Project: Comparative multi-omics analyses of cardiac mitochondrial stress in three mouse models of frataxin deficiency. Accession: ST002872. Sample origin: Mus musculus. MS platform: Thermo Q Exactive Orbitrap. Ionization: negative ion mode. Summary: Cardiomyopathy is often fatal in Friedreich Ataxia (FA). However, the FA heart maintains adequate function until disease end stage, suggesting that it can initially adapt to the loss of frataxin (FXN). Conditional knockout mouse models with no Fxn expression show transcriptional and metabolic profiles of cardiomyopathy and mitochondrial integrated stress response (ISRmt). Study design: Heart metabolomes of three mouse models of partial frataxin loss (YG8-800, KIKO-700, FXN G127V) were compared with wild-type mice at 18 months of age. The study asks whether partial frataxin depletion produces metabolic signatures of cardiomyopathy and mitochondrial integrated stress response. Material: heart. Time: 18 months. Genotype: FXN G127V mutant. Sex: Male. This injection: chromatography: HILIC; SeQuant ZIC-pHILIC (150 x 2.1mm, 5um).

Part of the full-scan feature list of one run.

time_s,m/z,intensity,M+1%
945,128.072,1.3e4,-
947,106.023,1.2e4,-
948,239.140,2.1e4,-
948,137.986,1.7e4,-
948,119.024,1.6e4,-
948,185.045,1.6e4,-
948,210.931,1.6e4,-
948,159.041,1.3e4,-
948,83.014,1.2e4,-
948,429.050,1.2e4,-
949,154.928,3.8e4,-
949,177.032,3.0e4,-
949,347.060,2.1e4,-
949,385.090,1.1e4,-
951,227.101,8.8e4,-
951,98.967,4.2e4,-
951,168.005,2.4e4,-
951,289.010,1.7e4,-
951,146.095,1.4e4,-
951,125.061,1.3e4,-
951,198.041,1.2e4,-
952,242.873,1.3e4,-
953,154.026,3.7e4,-
953,579.026,3.6e4,-
953,208.934,3.4e4,-
953,203.057,3.3e4,-
953,237.124,3.2e4,-
953,234.872,2.0e4,-
953,162.893,1.6e4,-
953,176.981,1.6e4,-
953,236.870,1.4e4,-
955,240.871,3.5e4,-
955,237.871,2.2e4,-
955,168.041,1.4e4,-
955,159.894,1.2e4,-
956,150.001,2.8e4,-
956,165.055,2.0e4,-
956,170.997,1.4e4,-
956,156.895,1.2e4,-
957,238.870,2.6e4,-
957,239.871,1.4e4,-
957,142.996,1.3e4,-
957,185.057,1.2e4,-
959,114.030,1.8e4,-
959,364.960,1.2e4,-
960,235.953,2.8e4,-
961,156.005,5.2e4,-
961,120.035,3.0e4,-
961,120.045,1.4e4,-
961,201.113,1.4e4,-
961,140.012,1.2e4,-
964,166.054,1.9e4,-
964,122.036,1.2e4,-
965,127.034,1.2e4,-
967,202.987,1.7e4,-
967,193.062,1.6e4,-
967,201.077,1.2e4,-
967,235.046,1.1e4,-
968,181.025,1.8e4,-
968,198.077,1.2e4,-
968,187.061,1.2e4,-
969,205.035,1.3e4,-
969,244.985,1.2e4,-
971,203.023,4.9e4,-
971,154.034,1.4e4,-
972,114.936,5.0e4,-
972,169.098,1.8e4,-
973,121.004,1.4e4,-
976,255.107,1.2e5,11
976,231.063,2.8e4,-
976,209.081,2.0e4,-
976,369.198,1.5e4,-
978,113.027,1.1e4,-
979,131.082,8.9e4,-
979,293.063,4.2e4,-
979,177.032,3.1e4,-
979,337.110,2.9e4,-
979,375.066,1.8e4,-
979,138.039,1.5e4,-
979,89.046,1.4e4,-
979,419.113,1.1e4,-
980,271.081,4.0e4,-
980,174.102,1.7e4,-
980,125.047,1.6e4,-
980,193.050,1.3e4,-
982,172.958,3.8e4,-
982,96.987,2.1e4,-
982,169.025,1.5e4,-
984,128.040,1.9e4,-
984,129.970,1.2e4,-
986,331.093,1.3e4,-
987,121.031,9.3e4,14
987,108.045,6.2e4,-
987,128.038,3.8e4,-
987,153.055,1.9e4,-
988,177.019,4.5e4,-
988,132.982,2.0e4,-
988,196.025,1.2e4,-
990,135.020,2.8e4,-
990,199.061,1.3e4,-
